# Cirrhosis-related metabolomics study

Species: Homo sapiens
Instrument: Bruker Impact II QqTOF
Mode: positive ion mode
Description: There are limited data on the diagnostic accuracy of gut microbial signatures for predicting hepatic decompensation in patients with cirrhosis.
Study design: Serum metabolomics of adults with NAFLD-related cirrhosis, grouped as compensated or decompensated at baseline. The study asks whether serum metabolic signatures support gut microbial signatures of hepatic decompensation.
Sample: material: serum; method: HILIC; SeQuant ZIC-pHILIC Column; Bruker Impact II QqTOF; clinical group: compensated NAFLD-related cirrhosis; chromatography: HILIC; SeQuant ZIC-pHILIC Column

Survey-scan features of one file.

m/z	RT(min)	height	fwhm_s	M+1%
780.801	2.44	1.8e3	38	89
802.815	2.44	1.8e3	36	-
770.291	2.44	1.8e3	41	-
700.989	2.44	1.8e3	33	-
788.303	2.44	1.7e3	50	-
730.013	2.44	1.7e3	30	-
747.779	2.44	1.7e3	18	147
172.133	2.49	2.3e3	27	-
722.507	2.49	2.1e3	50	-
799.063	2.49	2.0e3	50	-
759.285	2.49	2.0e3	50	-
795.310	2.49	1.8e3	32	-
821.078	2.49	1.8e3	38	-
693.736	2.49	1.7e3	21	-
730.263	2.49	1.5e3	44	-
814.070	2.49	1.5e3	65	-
748.771	2.49	1.5e3	41	-
814.320	2.49	1.4e3	27	-
378.214	2.54	2.4e3	32	-
213.112	2.54	2.0e3	27	-
828.330	2.54	1.7e3	97	-
777.794	2.54	1.7e3	15	-
766.787	2.54	1.6e3	41	-
772.534	2.54	1.3e3	24	-
716.000	2.54	1.2e3	30	-
820.827	2.59	1.9e3	47	-
620.388	2.59	1.8e3	12	-
824.827	2.59	1.4e3	53	-
773.292	2.59	1.2e3	27	-
442.162	2.64	2.0e3	15	-
741.269	2.64	1.8e3	24	-
839.339	2.64	1.6e3	71	-
806.816	2.64	1.5e3	47	-
876.566	2.64	1.5e3	24	-
882.611	2.64	1.4e3	133	-
831.835	2.64	1.3e3	30	-
198.149	2.69	2.4e3	12	-
103.076	2.69	2.2e3	27	-
405.213	2.69	2.2e3	15	-
213.150	2.69	1.8e3	21	-
379.249	2.69	1.5e3	21	-
796.058	2.69	1.5e3	44	-
810.067	2.69	1.5e3	71	-
199.097	2.69	1.5e3	21	-
767.032	2.69	1.3e3	50	-
141.091	2.69	1.3e3	29	-
745.268	2.69	1.2e3	38	-
768.342	2.69	1.1e3	32	-
199.133	2.74	2.0e3	15	-
680.480	2.74	1.9e3	112	-
854.588	2.74	1.7e3	86	-
663.466	2.74	1.5e3	44	-
843.589	2.74	1.2e3	44	-
763.288	2.74	1.2e3	24	-
785.550	2.74	1.1e3	35	-
727.254	2.74	9.9e2	35	-
228.196	2.74	9.8e2	29	-
680.685	2.74	9.6e2	32	-
341.213	2.79	1.6e3	26	-
359.221	2.79	1.5e3	26	-
701.294	2.79	1.4e3	89	-
298.188	2.79	1.4e3	12	-
253.144	2.79	1.3e3	26	-
704.097	2.79	1.3e3	71	-
749.518	2.79	1.2e3	32	-
190.108	2.83	2.3e3	18	-
155.070	2.83	2.2e3	18	-
281.160	2.83	2.1e3	18	-
367.212	2.83	1.4e3	29	-
876.558	2.83	1.3e3	47	-
167.107	2.89	2.4e3	35	-
289.165	2.89	1.6e3	24	-
113.060	2.89	1.6e3	20	-
701.097	2.89	1.5e3	53	-
167.070	2.89	1.5e3	18	-
753.932	2.89	1.4e3	24	-
681.081	2.89	1.4e3	56	-
237.134	2.89	1.3e3	29	-
695.691	2.89	1.2e3	35	-
693.985	2.89	1.1e3	15	-
709.903	2.89	1.1e3	56	-
669.276	2.89	1.0e3	18	-
687.088	2.89	9.5e2	21	-
177.112	2.93	2.2e3	12	-
225.113	2.93	1.8e3	26	-
698.490	2.93	1.8e3	101	72
291.182	2.93	1.7e3	12	-
135.102	2.93	1.7e3	20	-
271.154	2.93	1.6e3	32	-
372.276	2.93	1.6e3	20	-
125.071	2.93	1.5e3	29	-
727.915	2.93	1.4e3	18	-
692.891	2.93	1.3e3	62	-
490.288	2.93	1.2e3	12	-
756.275	2.93	9.6e2	18	-
143.107	2.93	8.8e2	18	-
657.663	2.93	8.4e2	15	-
402.234	2.98	1.6e3	18	-
295.111	2.98	1.6e3	20	-
707.100	2.98	1.5e3	101	-
